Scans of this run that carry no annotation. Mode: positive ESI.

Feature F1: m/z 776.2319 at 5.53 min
776.2297 = 100, 371.1007 = 35
355.0698 = 35, 445.1184 = 19
429.0892 = 18, 741.1953 = 14
281.0513 = 13, 341.0182 = 12
503.1083 = 12, 223.0637 = 5
297.0828 = 5, 267.0002 = 4
519.1397 = 4, 299.0607 = 3
359.0275 = 3, 415.0355 = 2
389.1131 = 2, 285.0138 = 2

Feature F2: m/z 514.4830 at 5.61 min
88.1128 = 100, 514.4875 = 54
124.0776 = 11, 113.0643 = 5

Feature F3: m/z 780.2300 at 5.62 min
780.2257 = 100, 447.1261 = 21
359.0671 = 17, 745.1902 = 16
505.1219 = 12, 448.1242 = 11
357.0663 = 11, 371.1033 = 11
521.1308 = 10, 355.0687 = 10
356.0731 = 9, 431.0912 = 8
375.0907 = 8, 358.0613 = 6
301.0701 = 6, 449.1161 = 6
299.0703 = 6, 297.0834 = 6
374.0991 = 5, 266.9997 = 5
299.0906 = 5, 343.0242 = 4

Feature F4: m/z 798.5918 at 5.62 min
391.2826 = 100, 149.0224 = 21
279.1593 = 8, 167.0337 = 7
261.1502 = 5, 113.1319 = 4

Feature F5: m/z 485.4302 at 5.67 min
485.4301 = 100, 59.0630 = 38
172.9793 = 25, 214.9890 = 18
383.0283 = 13, 321.0144 = 12
425.0402 = 11, 277.0274 = 10
215.0271 = 9, 365.0139 = 9
277.0003 = 9, 232.9991 = 8
260.9553 = 8, 320.9785 = 8
190.9904 = 7, 233.0370 = 7
425.3254 = 6, 216.9707 = 5
278.9633 = 5, 234.9853 = 4
258.9811 = 4, 383.2495 = 4

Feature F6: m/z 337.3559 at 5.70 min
337.3554 = 100, 279.0914 = 50
217.0317 = 31, 216.9510 = 29
214.9525 = 29, 266.1894 = 26
301.2392 = 24, 209.1323 = 24
319.2486 = 20, 59.0628 = 19
157.0162 = 19, 256.9651 = 17
320.2756 = 15, 172.9435 = 14
191.1232 = 11, 172.8792 = 11
319.3083 = 10, 149.0236 = 10
158.9934 = 9, 276.9283 = 9
174.9459 = 9, 277.2307 = 8

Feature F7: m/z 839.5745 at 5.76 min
579.5344 = 100, 839.5765 = 14
822.5498 = 11

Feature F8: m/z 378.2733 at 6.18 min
378.2741 = 100, 369.2684 = 32
162.9468 = 18, 264.2682 = 13
222.0199 = 6, 180.9555 = 4
240.0330 = 4, 256.9679 = 4
136.9314 = 3, 257.9703 = 3
118.9205 = 3, 361.3157 = 3
278.2882 = 2, 184.0710 = 2
246.1522 = 2, 86.0998 = 2
104.1069 = 2, 98.9774 = 1
95.0872 = 1, 369.7703 = 1
121.1010 = 1, 279.0883 = 1

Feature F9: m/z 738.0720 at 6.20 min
738.0678 = 100, 708.5277 = 8
535.5250 = 8, 534.5220 = 7
517.5141 = 7, 708.0428 = 7
518.5229 = 6, 736.5538 = 6
294.2763 = 5, 536.5305 = 4
516.5124 = 4, 516.5243 = 4
295.2810 = 4, 556.5141 = 3
697.4626 = 3, 698.4749 = 2
707.5315 = 2, 270.2843 = 2
264.2701 = 2, 265.2717 = 2
696.4710 = 2, 681.4987 = 2

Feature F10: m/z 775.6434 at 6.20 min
717.5900 = 100, 184.0735 = 24
775.6390 = 12

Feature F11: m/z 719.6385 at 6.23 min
184.0734 = 100, 185.0762 = 32
186.0773 = 14, 701.5827 = 5

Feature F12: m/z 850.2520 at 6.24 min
850.2500 = 100, 355.0699 = 35
371.0993 = 28, 445.1190 = 18
815.2139 = 15, 429.0898 = 14
341.0185 = 7, 281.0515 = 6
503.1071 = 6, 297.0804 = 3
519.1360 = 3, 577.1265 = 3
223.0631 = 3, 266.9984 = 2
299.0598 = 2, 359.0292 = 2
415.0353 = 1, 221.0835 = 1
285.0089 = 1

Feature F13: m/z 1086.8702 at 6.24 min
1086.8708 = 100, 717.5909 = 80
739.5698 = 49, 740.5740 = 11
184.0731 = 10, 680.5037 = 9
728.5727 = 7, 718.5749 = 4
718.5996 = 4, 556.4982 = 3

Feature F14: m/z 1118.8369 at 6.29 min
1118.8361 = 100, 717.5889 = 89
718.5947 = 49, 740.5747 = 18
184.0726 = 18, 739.5751 = 11

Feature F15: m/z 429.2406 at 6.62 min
429.2422 = 100, 383.3220 = 15
368.9164 = 10, 415.9328 = 10
378.2697 = 8, 88.1143 = 7
165.0910 = 7, 369.1842 = 7
369.2006 = 4, 306.9656 = 2
135.1157 = 2, 238.9692 = 1

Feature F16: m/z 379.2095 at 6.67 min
214.9532 = 100, 232.9685 = 38
256.9661 = 28, 258.9673 = 26
149.0229 = 26, 172.9409 = 20
276.9930 = 10, 275.0090 = 9
261.1495 = 9, 256.9976 = 9
257.9650 = 7, 101.0594 = 6
249.0789 = 6, 318.9541 = 5
319.0027 = 5, 316.9164 = 5
293.0273 = 5, 258.9434 = 4
258.9551 = 4, 237.0278 = 4
98.9757 = 4, 172.9547 = 4

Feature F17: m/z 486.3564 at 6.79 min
486.3570 = 100, 88.1127 = 56
469.4187 = 26, 113.0613 = 13
175.9201 = 12, 366.0110 = 12
235.9777 = 9, 149.0286 = 7

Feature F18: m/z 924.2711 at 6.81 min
924.2650 = 100, 355.0694 = 19
371.1000 = 19, 429.0890 = 15
445.1187 = 12, 889.2345 = 11
341.0176 = 6, 281.0504 = 3
503.1058 = 3, 267.0010 = 2
519.1378 = 2, 223.0636 = 2
359.0294 = 1, 221.0834 = 1
297.0782 = 1, 299.0637 = 1
577.1271 = 1, 297.0883 = 1
873.2080 = 1, 285.0103 = 1

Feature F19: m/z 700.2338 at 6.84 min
700.2332 = 100, 355.0703 = 76
371.1019 = 71, 445.1187 = 36
593.1624 = 31, 281.0512 = 23
341.0163 = 21, 429.0877 = 20
297.0812 = 15, 266.9990 = 12
223.0647 = 11, 602.5062 = 11
577.1128 = 10, 519.1371 = 9
221.0787 = 7, 285.0033 = 5
326.9604 = 4, 359.0226 = 4
149.0493 = 4, 268.9808 = 4
400.9784 = 3, 147.0616 = 3

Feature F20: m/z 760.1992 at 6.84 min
760.2020 = 100, 371.1025 = 40
355.0702 = 39, 281.0515 = 8
445.1213 = 7, 429.0888 = 7
267.0013 = 6, 299.0561 = 4
223.0734 = 3, 341.0129 = 3
718.5077 = 3, 285.0162 = 3
223.0565 = 2, 297.0767 = 1

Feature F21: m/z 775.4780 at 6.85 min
715.4561 = 100, 445.2029 = 15
463.2129 = 11, 775.4818 = 8
733.4663 = 6

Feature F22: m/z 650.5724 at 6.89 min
650.5721 = 100, 88.1132 = 47
563.3824 = 8, 563.4275 = 7
563.4460 = 2

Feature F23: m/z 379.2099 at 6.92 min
214.9530 = 100, 149.0222 = 49
256.9617 = 40, 232.9667 = 33
258.9593 = 25, 275.0132 = 22
172.9471 = 18, 276.9664 = 12
274.9703 = 12, 344.3128 = 11
154.9347 = 9, 274.8857 = 8
212.8853 = 7, 196.9433 = 7
71.0839 = 6, 337.0203 = 4
258.9796 = 4, 255.0145 = 4
216.9552 = 4

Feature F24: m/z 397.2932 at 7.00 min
149.0230 = 100, 380.2141 = 84
173.0421 = 66, 285.1662 = 57
155.0289 = 46, 150.0246 = 38
256.9633 = 33, 337.0941 = 29
216.9439 = 20, 262.1543 = 16
379.2914 = 15, 59.0609 = 14
352.3603 = 11, 274.9781 = 10
256.9849 = 9, 101.0585 = 6
216.9513 = 6, 166.1120 = 5
119.0792 = 4, 88.1126 = 4
338.9598 = 4, 337.2833 = 4

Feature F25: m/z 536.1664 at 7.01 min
536.1647 = 100, 281.0501 = 56
503.1014 = 25, 415.0367 = 21
519.1364 = 16, 299.0594 = 15
326.9623 = 12, 149.0453 = 7
341.0162 = 7, 147.0637 = 6
221.0825 = 4, 265.0181 = 4
225.0504 = 3, 399.0168 = 2
355.0812 = 2, 207.0306 = 2

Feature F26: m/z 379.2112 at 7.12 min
214.9537 = 100, 258.9619 = 54
256.9664 = 37, 149.0235 = 37
172.9438 = 29, 101.0567 = 16
379.2076 = 15, 362.2857 = 15
276.9497 = 13, 258.9474 = 13
71.0884 = 9, 362.2951 = 9
347.2098 = 9, 319.0016 = 9
319.1604 = 9, 149.0382 = 8
198.9558 = 7, 154.9310 = 6
274.9836 = 5, 275.0117 = 5
196.9462 = 5, 256.9533 = 5

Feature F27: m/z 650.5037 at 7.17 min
650.5031 = 100, 334.2413 = 16
352.2535 = 13, 394.2632 = 8
590.4824 = 5, 542.4701 = 2
412.2841 = 1, 370.2816 = 1
572.4857 = 1, 88.1142 = 1
572.4615 = 1

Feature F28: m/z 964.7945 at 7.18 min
574.5168 = 100, 964.7953 = 57
413.2656 = 23, 860.6079 = 3

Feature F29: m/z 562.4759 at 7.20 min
517.4596 = 100, 527.4454 = 54
201.0931 = 12, 159.0816 = 6
545.4500 = 5

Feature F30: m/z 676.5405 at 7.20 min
676.5427 = 100, 492.3407 = 36
334.2437 = 8, 541.4229 = 8
541.4070 = 5, 433.2556 = 4
387.2827 = 3, 513.3948 = 3
352.2495 = 2, 352.2596 = 2
604.5154 = 1, 124.0888 = 1

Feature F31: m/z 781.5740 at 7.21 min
781.5730 = 100, 492.3451 = 26
646.4399 = 8, 579.5375 = 8
230.2482 = 3, 493.3512 = 2
741.4624 = 2, 762.5917 = 2
511.3119 = 2, 357.1854 = 1
433.2755 = 1

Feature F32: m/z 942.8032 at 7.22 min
534.5220 = 100, 552.5338 = 43
264.2694 = 9, 516.5099 = 6
784.5818 = 5

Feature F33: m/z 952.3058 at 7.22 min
952.3067 = 100, 676.5430 = 62
860.7321 = 26, 492.3430 = 20
677.0410 = 7, 534.5173 = 3
401.2012 = 3, 541.4083 = 3
334.2510 = 3, 562.4733 = 2

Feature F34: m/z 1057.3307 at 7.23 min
781.5748 = 100, 1057.3398 = 76
782.0741 = 15, 492.3415 = 11
646.4470 = 6, 800.5444 = 3

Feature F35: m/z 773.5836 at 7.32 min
762.6005 = 100, 773.5884 = 26
184.0735 = 16, 725.5115 = 16
601.5159 = 8, 492.3442 = 5
579.5317 = 5, 763.6029 = 4

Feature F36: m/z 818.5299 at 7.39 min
758.5003 = 100, 818.5269 = 51
715.4600 = 19, 776.5114 = 16
445.2001 = 4, 506.2529 = 4

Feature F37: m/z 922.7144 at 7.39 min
515.4138 = 100, 532.4417 = 59
329.2148 = 24, 922.7122 = 13
758.4939 = 11, 391.2819 = 10
143.0168 = 7, 818.5679 = 5
862.5872 = 5, 862.4884 = 3
776.5364 = 3, 802.5085 = 3

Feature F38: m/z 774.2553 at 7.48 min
774.2549 = 100, 371.1007 = 40
355.0711 = 36, 445.1189 = 29
429.0875 = 16, 341.0184 = 11
763.6025 = 9, 281.0521 = 9
762.6006 = 8, 519.1423 = 6
223.0650 = 6, 297.0833 = 5
266.9997 = 4, 359.0290 = 3
503.1079 = 3, 579.5322 = 3
184.0716 = 3, 492.3476 = 3
383.3230 = 2, 285.0102 = 2
415.0275 = 2, 221.0838 = 1

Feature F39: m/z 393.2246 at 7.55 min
149.0231 = 100, 150.0272 = 97
151.0285 = 60, 167.0352 = 15
281.1678 = 11, 168.0389 = 11
169.0391 = 8, 280.1639 = 6
113.1323 = 6, 272.9462 = 6
393.2259 = 6, 71.0869 = 6
57.0724 = 5, 114.1361 = 4
262.1537 = 4, 376.2602 = 3

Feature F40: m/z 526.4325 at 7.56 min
526.4334 = 100, 327.2023 = 34
509.4944 = 14, 509.4034 = 13
491.5029 = 6, 133.0848 = 6
177.1157 = 5, 413.2734 = 4
509.5611 = 3, 508.0394 = 3
89.0626 = 3, 239.1539 = 3
524.7449 = 3, 413.2605 = 2
151.0271 = 2, 509.4665 = 2
509.5325 = 2, 327.2239 = 1
102.1294 = 1, 213.0028 = 1

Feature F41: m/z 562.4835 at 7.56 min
517.4595 = 100, 545.4523 = 15

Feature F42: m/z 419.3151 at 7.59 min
149.0231 = 100, 71.0866 = 33
279.1825 = 30, 257.0066 = 29
384.2503 = 27, 238.9145 = 21
384.3319 = 18, 57.0713 = 14
141.1806 = 5, 123.0431 = 5

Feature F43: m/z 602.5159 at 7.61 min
602.5173 = 100, 88.1126 = 73
100.1091 = 10, 195.1250 = 5
88.0774 = 4

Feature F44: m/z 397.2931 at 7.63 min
397.2976 = 100, 173.0434 = 50
285.1690 = 40, 380.2196 = 28
256.9633 = 27, 149.0236 = 22
155.0301 = 20, 150.0242 = 15
352.3607 = 10, 262.1572 = 6
57.0730 = 4, 339.1785 = 3
274.9738 = 3

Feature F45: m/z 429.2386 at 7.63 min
429.2407 = 100, 383.3293 = 57
369.1940 = 31, 325.0233 = 9
165.0860 = 4

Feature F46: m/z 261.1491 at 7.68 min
98.9757 = 100, 160.0023 = 27
99.9789 = 25, 158.9971 = 23
141.0401 = 21, 140.0026 = 19
200.9309 = 11, 159.0320 = 10
201.0596 = 10, 200.0167 = 10
116.9844 = 8, 226.1816 = 8
99.0127 = 7, 160.0390 = 7
158.9582 = 6, 141.0004 = 5
226.1556 = 5, 140.9845 = 4
159.0125 = 4, 201.0730 = 3

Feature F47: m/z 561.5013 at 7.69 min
561.5044 = 100, 263.1582 = 15
59.0615 = 14, 544.3787 = 7
544.4512 = 7, 259.1277 = 5
503.3347 = 2, 501.1048 = 2
250.9929 = 2

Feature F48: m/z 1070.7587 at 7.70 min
663.4540 = 100, 680.4801 = 23
1070.7570 = 11, 607.3878 = 10
551.3276 = 3

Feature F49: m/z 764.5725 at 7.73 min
764.5776 = 100, 579.5350 = 28
102.1282 = 12, 184.0737 = 3
185.0763 = 1

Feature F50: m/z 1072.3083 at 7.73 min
1072.3097 = 100, 371.1021 = 13
355.0715 = 13, 1037.2716 = 9
445.1194 = 8, 429.0912 = 8
664.4534 = 5, 503.1113 = 4
341.0180 = 4, 665.4604 = 3
663.4483 = 3, 281.0508 = 3
519.1409 = 2, 577.1233 = 2
1021.2416 = 2, 299.0601 = 1
593.1470 = 1, 221.0815 = 1
1012.4059 = 1, 359.0279 = 1
223.0665 = 1, 681.4938 = 1

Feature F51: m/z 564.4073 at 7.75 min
361.1869 = 100, 547.3809 = 93
564.4132 = 39, 519.4697 = 28
547.4771 = 22, 192.9978 = 21
277.1819 = 18, 174.9884 = 13
546.5386 = 10, 120.9746 = 9
165.0542 = 7, 265.2761 = 6
491.4048 = 6, 173.0799 = 6
211.1368 = 5, 459.9034 = 5
273.1876 = 5, 504.2288 = 4
266.2708 = 4, 435.3404 = 3

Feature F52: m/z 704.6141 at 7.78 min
88.1120 = 100, 644.2658 = 45
373.0964 = 43, 447.1100 = 28
357.0679 = 25, 287.2597 = 23
88.1215 = 13, 265.9703 = 7

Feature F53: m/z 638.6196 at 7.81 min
638.6205 = 100, 59.0625 = 14
603.5862 = 13, 565.5709 = 8
603.5369 = 6, 603.5162 = 5
102.1286 = 2

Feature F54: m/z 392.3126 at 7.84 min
149.0238 = 100, 150.0270 = 50
167.0345 = 16, 280.1642 = 7
168.0374 = 7, 279.1557 = 6
71.0878 = 4

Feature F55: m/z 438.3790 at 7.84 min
239.1470 = 100, 421.3454 = 84
438.3800 = 65, 285.1714 = 38
133.0875 = 30, 397.2935 = 28
257.9726 = 24, 89.0584 = 16
88.1152 = 14, 149.0202 = 12
256.9642 = 12, 379.2740 = 10
89.0692 = 7, 177.1101 = 7
415.3064 = 5, 403.3081 = 5

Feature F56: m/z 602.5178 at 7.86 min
602.5233 = 100, 88.1133 = 34
384.3185 = 4, 385.3302 = 3
356.2913 = 2, 537.2481 = 2
441.3838 = 1, 329.2499 = 1
585.1470 = 1, 497.4513 = 1

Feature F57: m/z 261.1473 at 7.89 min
98.9756 = 100, 141.0398 = 43
158.9939 = 40, 140.0008 = 26
99.9778 = 24, 201.0981 = 20
159.9953 = 18, 159.0317 = 18
178.0148 = 16, 201.0184 = 15
159.9693 = 12, 244.2249 = 8
88.1147 = 7, 180.9835 = 6
160.0331 = 6, 114.0676 = 5
200.0204 = 5, 102.9706 = 5
56.9722 = 4, 226.1790 = 4
177.0416 = 3

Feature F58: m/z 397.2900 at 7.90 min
285.1657 = 100, 380.2190 = 85
173.0428 = 81, 379.3058 = 76
149.0269 = 64, 155.0333 = 56
256.9651 = 38, 250.9629 = 28
150.0248 = 27, 249.0760 = 21
239.1422 = 20, 183.1250 = 18
336.9741 = 16, 81.0738 = 12
157.1024 = 11, 88.1173 = 4

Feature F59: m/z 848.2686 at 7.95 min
848.2707 = 100, 371.1014 = 36
355.0706 = 27, 445.1158 = 19
429.0907 = 12, 341.0201 = 10
281.0535 = 7, 503.1051 = 5
297.0796 = 4, 266.9987 = 3
223.0626 = 3, 359.0335 = 2
299.0648 = 2, 741.3616 = 2
593.1642 = 2, 723.3585 = 1
519.1462 = 1, 221.0834 = 1

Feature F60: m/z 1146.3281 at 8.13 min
1146.3265 = 100, 355.0722 = 14
1111.2935 = 13, 445.1171 = 10
371.0995 = 10, 429.0843 = 6
503.1099 = 6, 341.0168 = 2
577.1150 = 2, 281.0501 = 2
873.2237 = 2, 1040.1680 = 1
297.0831 = 1, 267.0096 = 1
147.0665 = 1, 519.1238 = 1
299.0560 = 1, 223.0647 = 1
221.0834 = 1, 359.0234 = 1
651.1499 = 1

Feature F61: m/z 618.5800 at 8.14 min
88.1137 = 100, 618.5826 = 83
577.3254 = 12, 88.0799 = 10
228.2661 = 9, 583.5063 = 7
439.2110 = 4

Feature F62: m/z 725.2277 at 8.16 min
725.2313 = 100, 59.0641 = 15
335.1250 = 6, 341.0242 = 3
645.4982 = 2

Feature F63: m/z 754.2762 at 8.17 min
754.2826 = 100, 88.1142 = 48
579.5557 = 5, 554.4710 = 5
88.9762 = 2

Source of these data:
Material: lipid standards
Method: reversed phase LC-QTOF
Run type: standard
Title: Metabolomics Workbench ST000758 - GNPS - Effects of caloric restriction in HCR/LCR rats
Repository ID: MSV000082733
